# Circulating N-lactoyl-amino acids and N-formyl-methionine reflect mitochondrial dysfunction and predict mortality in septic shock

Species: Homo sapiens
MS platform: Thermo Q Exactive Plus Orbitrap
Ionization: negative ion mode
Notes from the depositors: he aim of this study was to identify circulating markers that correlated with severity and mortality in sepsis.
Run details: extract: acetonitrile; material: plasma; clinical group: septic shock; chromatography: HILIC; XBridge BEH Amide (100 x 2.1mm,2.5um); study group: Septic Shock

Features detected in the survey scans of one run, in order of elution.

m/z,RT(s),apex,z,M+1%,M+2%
78.942,128,4.4e4,-,-,-
427.080,128,4.0e4,-,-,-
264.921,128,3.4e4,-,-,-
72.993,129,9.7e5,-,-,-
151.040,129,3.2e5,-,-,-
179.844,129,1.9e5,-,-,-
203.903,129,1.3e5,-,-,-
176.850,129,9.3e4,-,-,-
178.847,129,8.7e4,-,-,-
177.870,129,7.6e4,-,-,-
226.956,129,7.3e4,-,-,-
196.801,129,6.7e4,-,-,-
226.961,129,4.8e4,-,-,-
358.874,129,4.6e4,-,-,-
225.113,129,4.5e4,-,-,-
284.733,129,4.4e4,-,-,-
425.082,129,3.5e4,-,-,-
253.967,129,3.5e4,-,-,-
197.155,129,3.5e4,-,-,-
448.209,129,3.3e4,-,-,-
296.689,130,2.1e5,-,-,-
298.686,130,2.1e5,-,-,-
391.026,130,1.8e5,-,-,-
393.024,130,1.5e5,1,16,-
114.986,130,1.2e5,-,-,-
243.765,130,9.6e4,-,-,-
220.894,130,9.2e4,-,-,-
294.690,130,8.0e4,-,-,-
141.031,130,7.1e4,-,-,-
356.876,130,5.5e4,-,-,-
179.867,130,5.3e4,-,-,-
479.147,130,5.2e4,-,-,-
175.872,130,4.7e4,-,-,-
357.101,130,4.6e4,-,-,-
100.004,131,5.3e5,-,-,-
529.181,131,2.7e5,-,-,-
531.178,131,2.6e5,1,30,-
574.252,131,1.9e5,1,34,-
198.799,131,1.2e5,3,42,-
610.073,131,7.9e4,-,-,-
608.075,131,7.6e4,-,-,-
176.002,131,7.3e4,-,-,-
577.254,131,5.5e4,-,-,-
678.158,131,4.4e4,-,-,-
604.281,131,4.3e4,-,-,-
181.928,131,4.0e4,-,-,-
833.519,131,3.9e4,-,-,-
286.731,131,3.9e4,-,-,-
302.680,131,3.8e4,-,-,-
451.080,131,3.8e4,-,-,-
486.138,131,3.7e4,-,-,-
230.977,133,5.1e5,1,9,106
159.041,133,1.9e5,-,-,-
147.066,133,1.3e5,-,-,-
197.057,133,9.4e4,-,-,-
270.928,133,8.4e4,-,-,-
470.230,133,7.2e4,-,-,-
132.067,133,5.4e4,-,-,-
329.657,133,4.7e4,-,-,-
179.930,133,3.6e4,-,-,-
487.328,133,3.5e4,-,-,-
189.004,134,3.5e5,-,-,-
177.128,134,2.5e5,1,16,-
576.230,134,1.4e5,1,35,-
161.009,134,1.2e5,-,-,-
157.102,134,1.2e5,-,-,-
194.057,134,9.4e4,-,-,-
106.041,134,6.3e4,-,-,-
602.284,134,3.5e4,-,-,-
344.157,134,3.4e4,-,-,-
111.020,135,4.3e5,-,-,-
582.378,135,3.7e5,1,31,-
115.015,135,3.0e5,-,-,-
273.972,135,2.3e5,1,13,102
288.611,135,1.4e5,-,-,-
373.177,135,1.4e5,1,27,-
165.092,135,9.0e4,-,-,-
303.121,135,8.7e4,-,-,-
118.911,135,6.3e4,-,-,-
343.086,135,5.3e4,-,-,-
138.875,135,5.3e4,-,-,-
136.877,135,5.1e4,-,-,-
101.028,135,4.4e4,-,-,-
101.021,135,4.3e4,-,-,-
255.620,135,4.1e4,-,-,-
580.243,135,4.1e4,-,-,-
228.073,135,3.7e4,-,-,-
449.255,136,5.6e5,1,29,-
580.362,136,3.1e5,1,26,-
119.050,136,1.9e5,-,-,-
113.036,136,1.2e5,-,-,-
105.038,136,8.9e4,-,-,-
163.896,136,7.8e4,-,-,-
113.061,136,5.8e4,-,-,-
563.347,136,5.0e4,-,-,-
388.982,136,4.5e4,-,-,-
187.028,136,4.4e4,-,-,-
269.130,136,4.2e4,-,-,-
598.213,136,3.8e4,-,-,-
390.979,136,3.5e4,-,-,-
253.083,136,3.4e4,-,-,-
537.331,138,3.7e5,1,29,-
106.044,138,9.6e4,-,-,-
317.107,138,8.3e4,-,-,-
91.056,138,7.4e4,-,-,-
316.019,138,6.5e4,-,-,-
318.017,138,6.2e4,-,-,-
540.331,138,5.1e4,-,-,-
279.035,138,4.1e4,-,-,-
578.246,139,5.5e5,1,31,-
578.347,139,3.0e5,1,30,-
319.005,139,2.5e5,1,13,102
174.044,139,1.8e5,-,-,-
179.997,139,1.7e5,-,-,-
136.892,139,1.6e5,-,-,-
480.310,139,1.5e5,1,23,-
124.040,139,1.2e5,-,-,-
140.986,139,1.1e5,-,-,-
135.045,139,1.0e5,-,-,-
183.027,139,9.9e4,-,-,-
259.731,139,9.0e4,-,-,-
257.734,139,8.8e4,-,-,-
207.051,139,8.5e4,-,-,-
514.133,139,8.5e4,-,-,-
259.130,139,6.1e4,-,-,-
135.895,139,6.0e4,-,-,-
161.028,139,5.3e4,-,-,-
716.451,139,5.1e4,-,-,-
177.077,139,4.3e4,-,-,-
253.615,139,3.7e4,-,-,-
134.895,140,5.3e5,-,-,-
194.997,140,3.5e5,-,-,-
167.083,140,3.3e5,1,10,-
556.326,140,2.1e5,-,-,-
139.051,140,9.9e4,-,-,-
305.187,140,7.8e4,-,-,-
309.055,140,7.6e4,-,-,-
530.302,140,6.4e4,-,-,-
596.357,140,5.1e4,-,-,-
552.331,140,4.5e4,-,-,-
173.036,140,4.3e4,-,-,-
345.156,140,4.3e4,-,-,-
140.072,140,4.0e4,-,-,-
367.140,140,3.5e4,-,-,-
199.109,141,2.0e5,-,-,-
178.815,141,1.1e5,-,-,-
223.134,141,8.1e4,-,-,-
176.817,141,7.9e4,-,-,-
524.279,141,7.2e4,-,-,-
243.100,141,7.0e4,-,-,-
237.125,141,6.3e4,-,-,-
180.813,141,5.6e4,-,-,-
215.782,141,5.0e4,-,-,-
501.282,141,4.3e4,-,-,-
276.994,141,4.1e4,-,-,-
216.124,141,3.9e4,-,-,-
274.080,141,3.8e4,-,-,-
278.992,141,3.5e4,-,-,-
275.055,142,2.4e5,-,-,-
239.079,142,2.1e5,1,11,44
277.052,142,8.9e4,-,-,-
213.784,142,7.4e4,-,-,-
235.086,142,6.0e4,-,-,-
152.012,142,5.4e4,-,-,-
125.047,142,4.4e4,-,-,-
211.786,142,4.2e4,-,-,-
181.054,144,1.1e5,-,-,-
160.040,144,9.2e4,-,-,-
302.074,144,6.4e4,-,-,-
226.049,144,4.6e4,-,-,-
123.056,144,4.5e4,-,-,-
116.972,144,4.0e4,-,-,-
205.010,144,3.5e4,-,-,-
130.066,145,6.8e5,-,-,-
500.278,145,1.7e5,-,-,-
180.013,145,7.8e4,-,-,-
166.062,145,4.0e4,-,-,-
119.947,145,3.5e4,-,-,-
623.304,145,3.4e4,-,-,-
110.036,146,1.5e5,-,-,-
478.294,146,1.3e5,1,26,-
169.834,146,1.2e5,-,-,-
167.837,146,1.1e5,-,-,-
260.064,146,7.7e4,-,-,-
171.832,146,7.5e4,-,-,-
146.966,146,4.9e4,-,-,-
168.041,146,4.0e4,-,-,-
92.928,146,3.5e4,-,-,-
171.139,147,1.6e5,-,-,-
160.868,147,4.8e4,-,-,-
136.863,147,4.0e4,-,-,-
96.970,149,2.3e5,-,-,-
534.251,149,1.8e5,1,42,-
263.044,149,1.5e5,-,-,-
150.056,150,1.9e5,-,-,-
187.024,150,1.8e5,-,-,-
145.014,150,1.6e5,-,-,-
194.906,150,1.0e5,-,-,-
280.130,150,6.0e4,-,-,-
213.070,150,5.8e4,-,-,-
